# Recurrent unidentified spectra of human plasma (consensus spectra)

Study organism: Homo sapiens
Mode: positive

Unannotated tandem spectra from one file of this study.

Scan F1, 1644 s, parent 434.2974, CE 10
m=434.2979 h=10000
m=184.0731 h=1117
m=425.2923 h=486
m=413.3110 h=340
m=361.1829 h=299
m=425.7932 h=212
m=424.2916 h=191
m=426.2951 h=190
m=415.3563 h=177
m=424.7929 h=152

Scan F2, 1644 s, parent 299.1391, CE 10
m=299.1390 h=10000
m=257.2670 h=678
m=283.1751 h=500
m=281.2474 h=262
m=263.2368 h=239
m=280.2354 h=155
m=256.2641 h=90
m=97.1007 h=73
m=258.2697 h=67

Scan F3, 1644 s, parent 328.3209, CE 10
m=328.3210 h=10000
m=72.0807 h=181
m=184.0732 h=132
m=283.2632 h=96

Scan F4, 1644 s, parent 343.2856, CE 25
m=184.0733 h=10000
m=264.2684 h=5078
m=283.2629 h=3445
m=284.2667 h=1277
m=265.2721 h=1127
m=86.0961 h=537
m=185.0767 h=526
m=236.2371 h=384
m=57.0696 h=324
m=124.9993 h=274

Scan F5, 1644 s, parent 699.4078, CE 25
m=699.4065 h=10000
m=184.0717 h=2769
m=311.2932 h=541
m=89.0579 h=269
m=133.0842 h=257
m=337.2729 h=179
m=312.2968 h=130
m=86.0946 h=109
m=71.0837 h=80
m=177.1102 h=63

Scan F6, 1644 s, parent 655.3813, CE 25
m=655.3811 h=10000
m=184.0734 h=1929
m=311.2940 h=399
m=339.2895 h=353
m=89.0598 h=256
m=133.0860 h=166
m=81.0700 h=144
m=95.0856 h=138
m=71.0857 h=136
m=97.1012 h=136

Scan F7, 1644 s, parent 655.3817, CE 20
m=655.3808 h=10000
m=184.0723 h=573
m=311.2937 h=420
m=133.0848 h=222
m=89.0585 h=159
m=177.1109 h=90
m=312.2966 h=67

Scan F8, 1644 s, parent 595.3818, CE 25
m=595.3513 h=10000

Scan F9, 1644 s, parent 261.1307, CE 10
m=261.1308 h=10000
m=261.2208 h=243

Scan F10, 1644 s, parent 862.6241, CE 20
m=184.0732 h=10000
m=520.5084 h=4854
m=287.9936 h=4031
m=502.3289 h=3125
m=264.2685 h=2786
m=478.3288 h=2520
m=285.9984 h=1204
m=502.4978 h=1094
m=503.3328 h=1036
m=185.0768 h=905

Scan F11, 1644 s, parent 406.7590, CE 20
m=335.1892 h=10000
m=317.1785 h=9556
m=184.0734 h=7446
m=336.1926 h=1908
m=318.1821 h=1597
m=358.2052 h=1392
m=337.1821 h=1212
m=353.1995 h=974
m=333.1508 h=831
m=397.7541 h=699

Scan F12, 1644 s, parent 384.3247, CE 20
m=184.0733 h=10000
m=343.1943 h=5801
m=262.2529 h=4824
m=344.1978 h=967
m=263.2563 h=777
m=264.2690 h=502
m=185.0768 h=409
m=340.3574 h=377
m=361.2047 h=203
m=57.0700 h=203

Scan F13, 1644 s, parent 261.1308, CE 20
m=261.1308 h=10000
m=261.2207 h=117

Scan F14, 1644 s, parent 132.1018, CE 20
m=88.0043 h=10000
m=97.0096 h=6426
m=86.0965 h=4121
m=89.0020 h=2502
m=98.0073 h=1599
m=115.9642 h=1267
m=111.0203 h=1111
m=116.9719 h=626
m=100.0139 h=314
m=117.9596 h=302

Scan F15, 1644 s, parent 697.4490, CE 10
m=697.4525 h=10000
m=283.2612 h=73

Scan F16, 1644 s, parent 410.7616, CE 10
m=410.7616 h=10000
m=343.1943 h=4338
m=369.2101 h=869
m=344.1981 h=726
m=184.0731 h=432
m=369.3915 h=330
m=389.7647 h=294
m=328.2193 h=260
m=361.2042 h=197
m=390.2673 h=179

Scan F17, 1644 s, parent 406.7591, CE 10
m=397.7540 h=10000
m=406.7613 h=8442
m=335.1892 h=5029
m=398.2556 h=4438
m=317.1788 h=3259
m=353.1998 h=2063
m=184.0734 h=1244
m=398.7567 h=943
m=337.1823 h=933
m=336.1923 h=818

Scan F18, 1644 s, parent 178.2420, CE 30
m=137.0822 h=10000
m=95.0605 h=5967
m=136.0869 h=2123
m=110.0713 h=1953
m=68.0496 h=1870
m=127.9798 h=1237
m=120.0556 h=1230
m=96.0556 h=929
m=161.0821 h=897
m=69.0447 h=772

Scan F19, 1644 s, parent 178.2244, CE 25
m=137.0822 h=10000
m=95.0604 h=3127
m=114.9716 h=1541
m=145.9903 h=1133
m=155.9747 h=1075
m=127.9798 h=1028
m=119.0855 h=683
m=97.0396 h=618
m=95.0855 h=594
m=68.0495 h=578

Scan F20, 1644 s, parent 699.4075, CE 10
m=699.4062 h=10000
m=184.0715 h=337
m=573.3988 h=191
m=364.2598 h=118
m=337.2721 h=68

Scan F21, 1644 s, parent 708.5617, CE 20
m=227.1998 h=10000
m=228.2031 h=795
m=708.5622 h=743
m=133.0850 h=328
m=184.0725 h=274
m=89.0588 h=227

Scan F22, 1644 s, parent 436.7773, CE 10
m=436.7772 h=10000
m=367.1940 h=3679
m=368.1974 h=770
m=369.2091 h=123

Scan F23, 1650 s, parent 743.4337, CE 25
m=743.4322 h=10000
m=184.0719 h=5068
m=311.2933 h=745
m=89.0582 h=353
m=133.0845 h=314
m=86.0948 h=194
m=312.2969 h=186
m=603.5346 h=183
m=185.0754 h=174
m=146.9802 h=156

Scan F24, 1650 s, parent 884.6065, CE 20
m=884.6059 h=10000
m=227.1983 h=3022
m=184.0710 h=2158
m=133.0835 h=428
m=283.0166 h=416
m=89.0572 h=362
m=104.1044 h=320
m=185.0745 h=213
m=86.0938 h=193
m=177.1088 h=146

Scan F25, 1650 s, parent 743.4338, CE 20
m=743.4318 h=10000
m=184.0713 h=3335
m=311.2928 h=833
m=603.5339 h=792
m=619.4687 h=508
m=133.0838 h=373
m=185.0748 h=253
m=89.0574 h=242
m=312.2961 h=204
m=177.1101 h=165

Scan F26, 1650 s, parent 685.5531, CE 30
m=317.2087 h=10000
m=685.5519 h=2922
m=184.0734 h=1323
m=318.2121 h=1270

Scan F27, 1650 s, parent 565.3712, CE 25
m=565.3724 h=10000
m=340.2540 h=903
m=339.2507 h=671
m=104.1070 h=173
m=341.2565 h=99
m=89.0594 h=81

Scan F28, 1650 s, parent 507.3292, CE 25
m=507.3531 h=10000
m=507.3878 h=682

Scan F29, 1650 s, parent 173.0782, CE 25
m=173.0784 h=10000
m=149.9404 h=1555
m=148.9770 h=903
m=150.9754 h=861
m=90.9033 h=820
m=69.0449 h=667
m=131.0855 h=512
m=131.9298 h=495
m=86.0965 h=314
m=167.9512 h=308

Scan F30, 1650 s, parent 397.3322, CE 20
m=184.0732 h=10000
m=262.2528 h=3845
m=264.2687 h=721
m=263.2562 h=589
m=185.0767 h=394
m=83.0854 h=256
m=69.0698 h=255
m=97.1011 h=216
m=57.0698 h=214

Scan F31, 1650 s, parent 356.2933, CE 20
m=184.0733 h=10000
m=262.2529 h=4246
m=264.2688 h=972
m=263.2563 h=707
m=185.0768 h=446
m=284.2947 h=357
m=72.0808 h=266
m=69.0699 h=234
m=83.0855 h=211

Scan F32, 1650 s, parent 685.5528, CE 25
m=685.5519 h=10000
m=317.2084 h=8066
m=184.0731 h=2205
m=318.2118 h=778

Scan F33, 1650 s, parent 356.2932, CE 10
m=184.0733 h=10000
m=262.2529 h=3845
m=356.2940 h=2278
m=264.2688 h=721
m=284.2949 h=541
m=263.2562 h=509
m=185.0767 h=393
m=97.1013 h=381
m=83.0857 h=317
m=69.0701 h=285

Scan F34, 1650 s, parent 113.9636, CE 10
m=83.0604 h=10000
m=113.9637 h=4229
m=90.0008 h=3091
m=96.0808 h=2795
m=70.0652 h=2297
m=72.9372 h=2079
m=90.9477 h=2033
m=72.0808 h=1173
m=54.0339 h=1167
m=99.0060 h=998

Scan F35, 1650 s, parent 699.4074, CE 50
m=184.0707 h=10000
m=311.2925 h=9468
m=86.0935 h=8110
m=81.0669 h=4692
m=95.0826 h=4512
m=67.0512 h=4333
m=124.9970 h=4131
m=89.0567 h=3779
m=598.3282 h=3479
m=69.0669 h=3401

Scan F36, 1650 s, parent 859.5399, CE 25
m=859.5386 h=10000
m=184.0729 h=2979
m=502.3291 h=1909
m=86.0961 h=1498
m=283.9977 h=1340
m=478.3290 h=1207
m=285.9982 h=1133
m=503.3324 h=965
m=479.3329 h=390
m=146.9812 h=373

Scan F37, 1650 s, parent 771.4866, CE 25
m=184.0678 h=10000
m=184.0783 h=9868
m=69.0456 h=7342
m=185.0630 h=1244

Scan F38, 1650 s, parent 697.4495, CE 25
m=697.4530 h=10000
m=638.4521 h=1592
m=514.4595 h=1417
m=86.0966 h=477
m=146.9818 h=330
m=639.4563 h=301
m=515.4633 h=208
m=311.2948 h=163
m=184.0736 h=100
m=639.4026 h=93

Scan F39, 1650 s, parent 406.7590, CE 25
m=184.0734 h=10000
m=317.1787 h=6938
m=335.1892 h=6523
m=318.1823 h=1335
m=86.0967 h=1285
m=336.1920 h=1218
m=358.2049 h=1019
m=185.0767 h=555
m=353.2000 h=510
m=333.1511 h=486

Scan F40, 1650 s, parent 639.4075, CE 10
m=639.4073 h=10000

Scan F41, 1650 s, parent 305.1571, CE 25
m=57.0706 h=10000
m=71.0866 h=8108
m=85.1009 h=6445
m=80.9492 h=6244
m=90.9782 h=4074
m=258.9862 h=2620
m=259.0028 h=2503
m=84.9611 h=2444
m=240.8646 h=2129
m=245.0715 h=2118

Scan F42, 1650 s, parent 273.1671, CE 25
m=273.1676 h=10000
m=71.0857 h=377
m=57.0701 h=233
m=85.1014 h=191
m=196.1122 h=143
m=121.0649 h=127
m=122.0684 h=120
m=90.9768 h=120
m=89.0599 h=74
m=212.9220 h=72

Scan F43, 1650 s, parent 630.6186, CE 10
m=630.6179 h=10000
m=264.2685 h=374
m=184.0727 h=208
m=612.6082 h=207
m=262.2524 h=188

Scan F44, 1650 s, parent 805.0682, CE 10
m=805.0662 h=10000
m=184.0733 h=6321
m=478.3289 h=416
m=506.3605 h=275
m=185.0768 h=206
m=420.3250 h=148

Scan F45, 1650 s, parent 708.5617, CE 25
m=227.1996 h=10000
m=228.2030 h=696
m=133.0849 h=363
m=89.0586 h=354
m=184.0723 h=267

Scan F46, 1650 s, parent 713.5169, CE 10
m=713.5153 h=10000
m=184.0721 h=193

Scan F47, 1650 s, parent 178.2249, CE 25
m=137.0820 h=10000
m=127.9796 h=4087
m=155.9746 h=3428
m=145.9903 h=3069
m=95.0601 h=3054
m=114.9713 h=2937
m=119.0853 h=2490
m=132.9585 h=2070
m=109.9690 h=1337
m=150.9956 h=880

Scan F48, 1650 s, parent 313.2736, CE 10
m=313.2735 h=10000
m=312.3622 h=1866
m=312.3267 h=594
m=313.3655 h=529
m=313.3291 h=83

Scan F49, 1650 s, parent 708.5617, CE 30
m=227.1995 h=10000
m=228.2028 h=714
m=89.0585 h=380
m=184.0722 h=241
m=133.0847 h=238

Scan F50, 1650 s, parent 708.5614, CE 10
m=708.5607 h=10000
m=227.1993 h=745
m=691.4614 h=81
m=184.0723 h=66

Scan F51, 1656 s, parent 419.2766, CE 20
m=419.2772 h=10000
m=337.2048 h=298
m=319.1943 h=281
m=360.2209 h=81
m=339.2207 h=56

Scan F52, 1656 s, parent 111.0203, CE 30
m=97.0096 h=10000
m=88.0043 h=9424
m=87.0041 h=2462
m=111.0203 h=1846
m=57.9349 h=1318
m=82.0652 h=1038
m=65.0387 h=892
m=102.9563 h=773
m=106.0148 h=746
m=83.0605 h=734

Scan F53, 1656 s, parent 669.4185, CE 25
m=669.4191 h=10000
m=283.2633 h=258
m=184.0733 h=221
m=89.0598 h=143
m=133.0860 h=124
m=601.3774 h=73
m=104.1069 h=73
m=87.0440 h=66
m=121.0647 h=58
m=623.3582 h=50

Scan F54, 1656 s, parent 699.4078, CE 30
m=699.4065 h=10000
m=184.0720 h=2114
m=311.2932 h=786
m=337.2726 h=738
m=89.0581 h=434
m=133.0844 h=308
m=515.4619 h=307
m=86.0948 h=279
m=312.2969 h=192
m=71.0839 h=177

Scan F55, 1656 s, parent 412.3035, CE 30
m=403.2983 h=10000
m=412.3034 h=6055
m=184.0733 h=4988
m=403.7999 h=4341
m=86.0965 h=3396
m=262.2529 h=3235
m=319.1945 h=2324
m=240.0309 h=2152
m=362.2589 h=2142
m=371.2643 h=2124

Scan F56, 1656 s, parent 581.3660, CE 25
m=581.3666 h=10000
m=184.0732 h=215
m=89.0598 h=156
m=295.1080 h=152
m=104.1070 h=127
m=121.0648 h=114
m=133.0860 h=113
m=283.2637 h=109
m=165.0910 h=66
m=87.0440 h=54

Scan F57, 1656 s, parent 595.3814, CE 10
m=595.3812 h=10000
m=595.4703 h=77

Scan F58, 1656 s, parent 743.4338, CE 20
m=743.4318 h=10000
m=184.0730 h=7490
m=311.2941 h=5757
m=133.0856 h=3103
m=89.0594 h=2524
m=177.1117 h=1366
m=312.2974 h=1260
m=86.0961 h=781
m=87.0435 h=521
m=71.0850 h=477

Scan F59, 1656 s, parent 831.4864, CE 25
m=831.4846 h=10000
m=184.0734 h=3723
m=649.5165 h=1501
m=311.2946 h=1357
m=86.0966 h=1181
m=146.9817 h=1038
m=89.0599 h=638
m=133.0861 h=556
m=773.5092 h=527
m=648.5690 h=412

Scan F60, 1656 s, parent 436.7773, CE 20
m=367.1942 h=10000
m=368.1976 h=1924
m=369.2094 h=1119
m=436.7770 h=387
m=341.2359 h=247
m=184.0727 h=204
